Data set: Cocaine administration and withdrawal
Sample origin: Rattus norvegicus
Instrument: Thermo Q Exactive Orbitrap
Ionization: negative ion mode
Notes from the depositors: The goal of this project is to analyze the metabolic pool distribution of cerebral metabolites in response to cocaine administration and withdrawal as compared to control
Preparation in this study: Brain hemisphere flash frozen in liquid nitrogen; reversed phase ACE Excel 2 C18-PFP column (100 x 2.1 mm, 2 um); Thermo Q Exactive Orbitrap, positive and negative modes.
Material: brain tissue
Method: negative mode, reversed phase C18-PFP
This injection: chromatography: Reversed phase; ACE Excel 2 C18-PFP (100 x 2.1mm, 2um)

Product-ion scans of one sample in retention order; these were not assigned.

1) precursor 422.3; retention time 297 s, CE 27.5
316.2 999
123.9 386
256.1 300
232.2 188
203.0 186
317.2 143
390.2 78
378.2 56
392.1 52
377.3 48
229.1 46
151.0 44
406.2 44
405.2 43
379.2 40
257.1 36
314.4 36
404.4 35
393.1 29
407.3 26
403.3 25
231.1 23
204.0 22

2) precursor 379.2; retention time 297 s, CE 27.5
335.0 999
306.4 630
361.3 560
316.1 442
334.3 390
304.1 297
343.3 256
362.2 256
307.3 252
299.3 237
336.3 237
311.8 236
315.5 220
340.3 201
261.9 192
360.2 181
303.1 177
242.0 162
305.2 159
342.6 158
347.2 152
220.1 149
363.1 143
308.1 137
154.1 129
351.2 129
250.1 125
270.0 119

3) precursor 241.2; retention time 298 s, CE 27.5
127.0 999
223.0 441
184.2 323
113.0 208
197.1 176
225.0 105
224.1 103
128.1 100
209.1 100
129.1 100
143.0 60
185.0 53
177.0 49
181.1 44
169.2 40
196.2 38
212.2 36
154.2 35
179.2 34
194.2 32
95.1 26
110.9 26
121.9 25
166.6 24
195.1 23
193.1 23

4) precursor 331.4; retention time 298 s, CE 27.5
313.3 999
314.4 255
331.3 46

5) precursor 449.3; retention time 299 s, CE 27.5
385.2 999
386.2 234
242.9 177
431.2 104
404.2 81
355.1 77
285.2 56
432.3 39
356.3 34
405.2 28
418.3 22

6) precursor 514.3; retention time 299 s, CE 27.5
514.4 999
496.2 84
353.4 62
371.3 38
412.4 32
470.4 28
497.3 26
469.2 20
354.4 18
432.3 18
369.4 17
370.3 15
414.4 15
430.5 14
351.0 13
450.4 12
372.3 11
407.6 11
512.2 11
451.4 9
495.0 8
402.3 8
410.4 8
433.4 7
352.0 7
415.4 7
397.4 7
460.4 6

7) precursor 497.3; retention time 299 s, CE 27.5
417.3 999
418.3 240
172.0 237
173.1 101
479.2 47
341.1 35

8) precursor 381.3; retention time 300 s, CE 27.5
205.4 999
145.1 694
308.3 663
337.4 592
363.1 506
319.3 438
362.3 427
336.4 267
351.0 233
348.0 169
307.0 169

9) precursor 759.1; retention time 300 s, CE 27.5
379.3 999
380.3 299
738.0 188
378.1 150
576.2 94
405.6 83
717.7 83
381.3 70
477.2 62
650.5 58
714.5 47
675.2 44
740.3 44
627.7 28
592.0 28
741.3 27
283.3 23
333.4 22

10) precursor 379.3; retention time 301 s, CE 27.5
360.8 999
300.3 652
237.3 291
183.0 279
265.1 198

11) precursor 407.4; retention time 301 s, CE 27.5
345.3 999
343.3 755
346.4 236
344.4 215
353.2 147
289.2 135
327.3 123
371.3 119
325.3 83
389.4 71
251.2 59
328.4 38
354.4 35
363.2 29
290.3 27
372.4 24
326.3 24

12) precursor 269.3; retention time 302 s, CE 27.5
251.2 999
169.0 348
223.2 248
252.3 130
249.2 111
195.2 79
224.2 74
225.2 66
209.2 61
250.2 50
233.1 38
171.2 32
221.3 31
197.1 29
170.0 27
269.2 25

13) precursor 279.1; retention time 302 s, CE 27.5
261.0 999
233.1 973
235.1 42
234.1 31
262.1 28

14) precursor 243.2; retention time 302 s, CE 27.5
197.1 999
141.1 125
225.2 122
223.2 81
207.2 76
85.1 34
199.3 30

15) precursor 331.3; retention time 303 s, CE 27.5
313.3 999
314.3 249
331.3 51

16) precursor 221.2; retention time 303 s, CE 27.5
177.1 999
203.1 89
123.1 45

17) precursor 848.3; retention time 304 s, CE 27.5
727.5 999
786.6 563
701.6 289
771.3 216
728.6 207
700.6 152
726.9 94
447.3 45
699.6 27
798.6 23
785.4 20

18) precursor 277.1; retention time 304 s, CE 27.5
233.1 999
205.2 397

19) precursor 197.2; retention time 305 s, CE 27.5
197.1 999
179.1 309
164.9 56
153.1 23
180.2 13
181.2 12
154.1 9
151.0 7

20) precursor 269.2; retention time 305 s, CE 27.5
225.2 999
251.2 562
139.1 360
157.0 211
141.1 173
226.3 160
155.1 150
127.0 102
223.2 88
252.3 82
269.2 52
197.1 43
250.2 40
140.0 37
249.3 32
111.1 31
224.3 29
142.9 29
195.2 24
190.3 23
233.2 20

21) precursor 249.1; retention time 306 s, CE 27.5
205.2 999
206.2 39

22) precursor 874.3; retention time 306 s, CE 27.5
726.6 999
753.7 303
727.7 208
752.9 197
812.5 183
797.6 108
811.8 90
725.5 67
754.5 57
796.8 39
712.8 38
752.0 29
737.9 28
855.5 23

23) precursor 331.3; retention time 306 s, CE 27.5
313.3 999
314.3 237
331.3 55

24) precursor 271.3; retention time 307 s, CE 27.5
253.2 999
225.2 474
254.2 163
226.2 83
141.2 70
269.3 45
113.0 38
139.1 36
271.3 23

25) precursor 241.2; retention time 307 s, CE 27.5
141.1 999

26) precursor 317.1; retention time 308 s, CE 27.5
273.1 999
229.2 26

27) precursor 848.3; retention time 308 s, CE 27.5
727.6 999
786.5 557
701.6 310
700.7 258
771.4 240
728.6 186
727.0 140
699.7 55
447.4 36
797.8 35
798.7 32
712.6 23

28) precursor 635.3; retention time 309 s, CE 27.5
407.2 999
481.3 228
408.2 156
543.3 104
463.3 76
307.0 72
245.1 69
482.3 40
544.2 31
253.2 22

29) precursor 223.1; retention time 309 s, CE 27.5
205.2 999
223.1 442
178.1 49
203.2 27
179.2 23

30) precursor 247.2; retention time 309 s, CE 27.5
203.1 999
149.1 95
229.2 31
